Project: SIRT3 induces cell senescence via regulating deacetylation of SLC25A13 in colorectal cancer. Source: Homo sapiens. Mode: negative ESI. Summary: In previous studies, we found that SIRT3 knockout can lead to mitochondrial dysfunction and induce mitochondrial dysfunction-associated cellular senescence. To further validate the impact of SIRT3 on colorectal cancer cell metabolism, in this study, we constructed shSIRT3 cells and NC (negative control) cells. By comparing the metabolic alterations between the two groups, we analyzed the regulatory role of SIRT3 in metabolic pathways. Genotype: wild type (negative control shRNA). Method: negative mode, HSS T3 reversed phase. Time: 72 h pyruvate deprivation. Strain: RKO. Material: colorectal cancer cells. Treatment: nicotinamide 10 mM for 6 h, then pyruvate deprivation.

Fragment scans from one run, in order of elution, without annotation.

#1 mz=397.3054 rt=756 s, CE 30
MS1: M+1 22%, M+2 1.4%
- 397.305 (100)
- 143.117 (69)
- 130.085 (62)
- 353.316 (20)
- 266.211 (10)
- 187.107 (6)
- 115.919 (4)
- 226.216 (3)
- 354.319 (3)
- 144.120 (3)
- 365.177 (2)
- 131.089 (2)

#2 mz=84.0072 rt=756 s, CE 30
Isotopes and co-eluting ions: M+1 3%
- 68.955 (100)
- 57.992 (6)
- 60.971 (3)

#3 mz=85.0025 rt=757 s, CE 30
- 85.002 (100)
- 68.954 (45)

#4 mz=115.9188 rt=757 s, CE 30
- 115.919 (100)
- 99.924 (20)
- 100.924 (1)
- 73.028 (1)

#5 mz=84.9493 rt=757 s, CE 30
- 84.949 (100)
- 68.954 (4)
- 57.992 (1)

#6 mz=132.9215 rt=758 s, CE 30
- 115.919 (100)
- 116.919 (14)
- 132.922 (9)
- 107.034 (7)
- 100.932 (6)
- 65.013 (3)

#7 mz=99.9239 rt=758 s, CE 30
- 99.924 (100)
- 100.002 (2)

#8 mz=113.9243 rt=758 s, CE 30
- 113.924 (100)
- 97.929 (20)
- 59.012 (1)

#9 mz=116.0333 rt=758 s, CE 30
- 99.924 (100)
- 100.924 (10)
- 73.028 (7)

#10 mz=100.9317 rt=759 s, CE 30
- 100.932 (100)
- 73.027 (1)
- 74.023 (1)
- 57.992 (1)
- 57.033 (1)

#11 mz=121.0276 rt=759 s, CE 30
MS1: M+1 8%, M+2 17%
- 121.028 (100)
- 94.028 (19)
- 67.028 (2)
- 79.028 (1)
- 66.033 (1)
- 108.020 (1)
- 65.997 (1)
- 93.033 (1)
- 95.023 (1)

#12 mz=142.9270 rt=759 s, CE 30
- 113.924 (100)
- 116.024 (81)
- 100.075 (73)
- 102.054 (56)
- 98.937 (27)
- 99.043 (25)
- 100.038 (19)
- 89.013 (16)
- 133.988 (15)

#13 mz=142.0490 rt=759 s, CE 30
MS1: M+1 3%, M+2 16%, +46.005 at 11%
- 142.049 (100)
- 113.924 (51)
- 116.023 (30)
- 99.043 (9)
- 78.917 (7)
- 115.028 (7)
- 99.924 (6)
- 98.937 (6)
- 71.036 (4)

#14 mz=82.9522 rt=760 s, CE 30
- 82.952 (100)
- 66.957 (4)

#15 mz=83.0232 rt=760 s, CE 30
- 83.023 (100)
- 66.957 (22)

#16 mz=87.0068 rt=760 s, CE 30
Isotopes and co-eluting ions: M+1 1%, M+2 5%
- 87.007 (100)
- 59.012 (2)
- 57.990 (1)

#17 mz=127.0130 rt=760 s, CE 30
- 127.013 (100)
- 82.028 (26)
- 84.044 (11)
- 83.048 (10)
- 66.071 (6)
- 85.072 (5)

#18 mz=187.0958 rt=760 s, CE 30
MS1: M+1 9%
- 125.095 (100)
- 187.095 (83)
- 126.099 (7)
- 97.064 (5)
- 146.070 (5)
- 59.012 (5)
- 169.084 (4)
- 121.050 (4)
- 160.049 (4)
- 145.049 (3)

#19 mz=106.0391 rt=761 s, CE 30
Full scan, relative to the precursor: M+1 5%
- 106.039 (100)
- 65.013 (20)
- 64.018 (10)
- 69.124 (1)
- 69.120 (1)

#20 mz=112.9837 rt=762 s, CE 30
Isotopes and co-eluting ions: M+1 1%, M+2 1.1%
- 68.994 (100)
- 97.929 (74)
- 69.033 (11)
- 85.028 (7)
- 112.984 (7)

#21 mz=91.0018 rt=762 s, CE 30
- 65.013 (100)
- 50.002 (20)
- 64.017 (10)

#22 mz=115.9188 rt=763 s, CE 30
- 115.919 (100)
- 99.924 (21)
- 100.924 (2)
- 73.028 (1)

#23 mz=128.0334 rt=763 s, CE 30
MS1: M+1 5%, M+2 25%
- 128.033 (100)
- 85.028 (16)
- 101.023 (6)
- 82.028 (1)

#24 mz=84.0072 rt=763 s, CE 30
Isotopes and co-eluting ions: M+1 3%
- 68.954 (100)
- 57.991 (9)
- 52.960 (6)

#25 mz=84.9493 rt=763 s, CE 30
- 84.949 (100)
- 68.954 (4)

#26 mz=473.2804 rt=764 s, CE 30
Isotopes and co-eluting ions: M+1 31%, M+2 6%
- 473.281 (100)
- 457.253 (1)

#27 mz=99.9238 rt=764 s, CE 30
- 99.924 (100)
- 57.033 (1)
- 69.312 (1)

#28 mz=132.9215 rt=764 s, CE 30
- 115.919 (100)
- 107.034 (13)
- 116.919 (12)
- 132.922 (9)
- 65.013 (6)
- 100.932 (5)
- 92.024 (4)

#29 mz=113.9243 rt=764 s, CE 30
- 113.924 (100)
- 97.929 (22)
- 71.048 (1)
- 59.012 (1)

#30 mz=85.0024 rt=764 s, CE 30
- 85.002 (100)
- 68.954 (51)

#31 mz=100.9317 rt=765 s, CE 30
- 100.932 (100)
- 57.033 (4)
- 74.023 (2)
- 73.028 (2)
- 58.028 (1)
- 84.969 (1)

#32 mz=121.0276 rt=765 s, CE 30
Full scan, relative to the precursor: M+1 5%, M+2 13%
- 121.028 (100)
- 94.028 (16)
- 67.028 (2)
- 108.020 (1)
- 79.028 (1)
- 65.997 (1)
- 66.033 (1)
- 95.023 (1)

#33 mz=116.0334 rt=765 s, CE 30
- 99.924 (100)
- 100.924 (9)
- 73.028 (7)

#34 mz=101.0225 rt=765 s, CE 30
- 101.023 (100)
- 73.028 (42)
- 57.033 (24)
- 74.023 (24)
- 58.028 (20)
- 59.023 (16)
- 71.037 (15)
- 59.012 (14)
- 83.929 (13)

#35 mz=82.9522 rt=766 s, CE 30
- 82.952 (100)
- 66.957 (4)

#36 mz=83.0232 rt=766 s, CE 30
- 83.023 (100)
- 66.957 (22)

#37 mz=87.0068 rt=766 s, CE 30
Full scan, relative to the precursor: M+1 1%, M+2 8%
- 87.007 (100)
- 59.012 (4)
- 79.064 (2)

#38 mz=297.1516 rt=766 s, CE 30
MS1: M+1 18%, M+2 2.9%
- 297.152 (100)
- 183.010 (3)

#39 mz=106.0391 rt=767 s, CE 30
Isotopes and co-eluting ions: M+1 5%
- 106.039 (100)
- 65.013 (18)
- 64.017 (10)
- 69.122 (3)

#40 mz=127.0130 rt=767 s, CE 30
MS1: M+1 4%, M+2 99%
- 127.013 (100)
- 82.028 (34)
- 99.924 (7)
- 104.141 (5)

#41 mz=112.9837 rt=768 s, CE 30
- 97.929 (100)
- 68.994 (95)
- 69.033 (10)
- 85.028 (10)
- 112.984 (6)

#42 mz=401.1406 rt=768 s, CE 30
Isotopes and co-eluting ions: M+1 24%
- 99.924 (100)
- 116.927 (55)
- 115.919 (50)
- 401.141 (37)
- 100.932 (9)
- 100.924 (6)
- 253.016 (6)
- 397.110 (5)
- 383.131 (4)
- 117.927 (3)

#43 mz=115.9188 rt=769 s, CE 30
- 115.919 (100)
- 99.924 (18)
- 100.924 (1)
- 73.028 (1)

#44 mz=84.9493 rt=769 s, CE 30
- 84.949 (100)
- 68.954 (4)
- 57.992 (1)

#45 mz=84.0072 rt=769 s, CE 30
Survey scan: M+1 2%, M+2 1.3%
- 68.954 (100)
- 57.991 (8)
- 52.960 (4)
- 81.881 (3)
- 51.043 (3)
- 57.032 (3)
- 71.034 (3)

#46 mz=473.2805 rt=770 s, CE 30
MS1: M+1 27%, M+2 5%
- 473.281 (100)
- 205.158 (1)

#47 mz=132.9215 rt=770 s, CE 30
- 115.919 (100)
- 116.919 (13)
- 132.922 (10)
- 107.034 (7)
- 100.932 (6)
- 65.013 (4)

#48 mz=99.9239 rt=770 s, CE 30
- 99.924 (100)
- 69.687 (1)
- 57.033 (1)

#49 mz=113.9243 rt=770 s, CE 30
- 113.924 (100)
- 97.929 (21)
- 59.012 (1)
- 71.048 (1)

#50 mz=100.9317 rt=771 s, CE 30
- 100.932 (100)
- 57.033 (1)
- 73.028 (1)
- 85.110 (1)
- 99.052 (1)
- 79.057 (1)

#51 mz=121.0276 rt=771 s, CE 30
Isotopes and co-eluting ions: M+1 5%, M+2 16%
- 121.028 (100)
- 94.028 (16)
- 108.020 (2)
- 65.997 (1)
- 79.028 (1)
- 66.033 (1)
- 67.028 (1)
- 93.033 (1)

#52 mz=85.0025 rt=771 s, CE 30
- 85.002 (100)
- 68.954 (47)

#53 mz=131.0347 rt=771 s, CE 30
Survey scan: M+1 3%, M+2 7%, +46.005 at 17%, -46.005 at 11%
- 131.034 (100)
- 65.013 (29)
- 89.013 (27)
- 87.043 (15)
- 91.028 (13)
- 113.924 (12)
- 90.008 (7)
- 67.028 (7)
- 77.013 (4)
- 105.044 (3)
- 81.044 (2)
- 104.023 (2)
- 85.027 (1)
- 64.005 (1)

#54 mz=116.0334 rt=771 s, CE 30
- 99.924 (100)
- 73.028 (11)
- 100.924 (8)

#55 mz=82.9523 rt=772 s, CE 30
- 82.952 (100)
- 66.957 (4)

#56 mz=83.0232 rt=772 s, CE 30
- 83.023 (100)
- 66.957 (19)

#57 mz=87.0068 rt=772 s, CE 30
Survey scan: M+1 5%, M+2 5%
- 87.007 (100)
- 59.012 (3)
- 72.991 (2)

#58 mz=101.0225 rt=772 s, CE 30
- 101.023 (100)
- 57.033 (44)
- 68.928 (42)
- 74.023 (24)
- 73.027 (23)
- 68.925 (17)
- 59.012 (14)
- 58.028 (13)
- 71.012 (12)
- 57.992 (12)

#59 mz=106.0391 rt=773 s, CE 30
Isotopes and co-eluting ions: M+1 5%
- 106.039 (100)
- 65.013 (16)
- 64.018 (10)
- 69.123 (2)

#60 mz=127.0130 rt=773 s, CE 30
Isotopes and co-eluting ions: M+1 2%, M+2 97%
- 127.013 (100)
- 82.028 (23)
- 99.924 (10)
- 84.043 (8)
- 122.905 (7)
- 84.977 (6)
- 71.037 (6)
- 99.007 (6)

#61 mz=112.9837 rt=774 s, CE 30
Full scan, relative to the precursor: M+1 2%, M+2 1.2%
- 68.994 (100)
- 97.929 (70)
- 69.033 (10)
- 85.028 (10)
- 112.984 (6)

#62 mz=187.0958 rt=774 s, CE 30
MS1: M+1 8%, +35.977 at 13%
- 125.095 (100)
- 187.095 (78)
- 146.070 (7)
- 126.099 (6)
- 169.084 (5)
- 160.049 (5)
- 121.049 (5)
- 97.063 (4)
- 141.126 (4)
- 145.049 (4)

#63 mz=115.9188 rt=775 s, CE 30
- 115.919 (100)
- 99.924 (20)
- 73.028 (3)
- 100.924 (2)

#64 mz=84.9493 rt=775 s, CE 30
- 84.949 (100)
- 68.955 (4)
- 57.992 (1)

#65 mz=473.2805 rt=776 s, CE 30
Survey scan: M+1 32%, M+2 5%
- 473.281 (100)
- 205.158 (1)

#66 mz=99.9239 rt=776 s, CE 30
- 99.924 (100)
- 69.121 (2)
- 57.033 (1)

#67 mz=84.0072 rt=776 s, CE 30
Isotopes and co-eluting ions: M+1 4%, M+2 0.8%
- 68.954 (100)
- 57.992 (18)

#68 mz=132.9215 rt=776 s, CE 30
- 115.919 (100)
- 116.919 (14)
- 107.034 (10)
- 132.922 (10)
- 100.932 (5)
- 65.013 (5)
- 92.024 (4)

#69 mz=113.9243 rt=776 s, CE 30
- 113.924 (100)
- 97.929 (20)
- 59.012 (1)

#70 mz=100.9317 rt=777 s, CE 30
- 100.932 (100)
- 57.033 (2)
- 74.023 (1)
- 58.028 (1)
- 73.028 (1)

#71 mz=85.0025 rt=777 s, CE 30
- 85.002 (100)
- 68.954 (29)
- 57.992 (6)

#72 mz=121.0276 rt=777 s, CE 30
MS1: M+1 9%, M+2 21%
- 121.028 (100)
- 94.028 (15)
- 67.028 (2)
- 79.028 (2)
- 95.023 (1)
- 65.997 (1)
- 80.049 (1)
- 108.020 (1)
- 66.033 (1)

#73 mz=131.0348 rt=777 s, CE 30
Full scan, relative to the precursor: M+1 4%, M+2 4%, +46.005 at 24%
- 131.034 (100)
- 65.013 (27)
- 89.013 (26)
- 87.043 (21)
- 113.924 (16)
- 91.028 (12)
- 90.008 (8)
- 67.028 (7)
- 105.044 (4)
- 104.023 (3)
- 69.888 (2)
- 81.044 (1)
- 77.013 (1)
- 113.022 (1)

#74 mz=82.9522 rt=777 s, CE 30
- 82.952 (100)
- 66.957 (4)

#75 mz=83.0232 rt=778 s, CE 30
- 83.023 (100)
- 66.957 (20)

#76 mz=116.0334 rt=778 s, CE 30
- 99.924 (100)
- 73.028 (9)
- 100.924 (8)

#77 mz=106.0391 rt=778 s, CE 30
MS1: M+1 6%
- 106.039 (100)
- 65.013 (17)
- 64.017 (11)

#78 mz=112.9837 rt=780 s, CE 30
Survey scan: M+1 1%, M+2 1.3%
- 68.994 (100)
- 97.929 (72)
- 85.028 (9)
- 69.033 (9)
- 112.984 (5)

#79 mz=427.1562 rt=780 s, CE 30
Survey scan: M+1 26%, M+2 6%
- 115.919 (100)
- 99.924 (98)
- 116.927 (47)
- 427.157 (37)
- 100.932 (21)
- 116.919 (6)
- 100.924 (6)
- 409.146 (6)
- 423.126 (5)
- 239.000 (4)

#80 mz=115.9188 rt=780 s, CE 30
- 115.919 (100)
- 99.924 (19)
- 100.924 (1)
- 73.028 (1)

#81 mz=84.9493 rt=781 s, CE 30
- 84.949 (100)
- 68.954 (4)
- 57.992 (1)

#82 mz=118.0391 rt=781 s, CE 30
- 101.922 (100)
- 100.924 (89)
- 118.039 (69)
- 64.018 (28)
- 99.924 (19)
- 59.012 (16)
- 101.928 (16)
- 77.012 (14)
- 91.028 (13)
- 65.013 (11)
- 74.031 (9)
- 73.028 (5)
- 69.909 (5)
- 74.023 (4)

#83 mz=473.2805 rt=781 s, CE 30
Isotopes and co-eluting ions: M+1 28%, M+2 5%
- 473.281 (100)
- 205.159 (1)

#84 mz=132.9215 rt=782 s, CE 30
- 115.919 (100)
- 116.919 (12)
- 132.922 (9)
- 107.034 (9)
- 100.932 (7)
- 65.013 (6)
- 92.023 (3)

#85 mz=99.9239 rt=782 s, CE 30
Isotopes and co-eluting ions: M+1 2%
- 99.924 (100)
- 57.033 (1)

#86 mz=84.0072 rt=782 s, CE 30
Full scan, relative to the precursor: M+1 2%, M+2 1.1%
- 68.954 (100)
- 57.992 (20)
- 52.960 (6)

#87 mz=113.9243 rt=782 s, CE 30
- 113.924 (100)
- 97.929 (20)
- 59.012 (1)
- 71.048 (1)

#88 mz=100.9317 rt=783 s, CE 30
- 100.932 (100)
- 74.023 (1)
- 73.028 (1)
- 57.033 (1)
- 58.028 (1)
- 73.963 (1)
- 66.097 (1)

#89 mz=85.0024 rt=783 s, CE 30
- 85.002 (100)
- 68.955 (31)
- 57.992 (7)

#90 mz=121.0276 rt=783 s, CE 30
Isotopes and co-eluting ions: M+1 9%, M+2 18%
- 121.028 (100)
- 94.028 (16)
- 108.020 (2)
- 79.028 (1)
- 67.028 (1)
- 95.023 (1)
- 66.033 (1)
- 80.049 (1)
- 65.997 (1)

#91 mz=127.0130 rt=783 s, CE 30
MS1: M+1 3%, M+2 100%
- 127.013 (100)
- 82.028 (29)
- 84.043 (9)
- 99.924 (5)
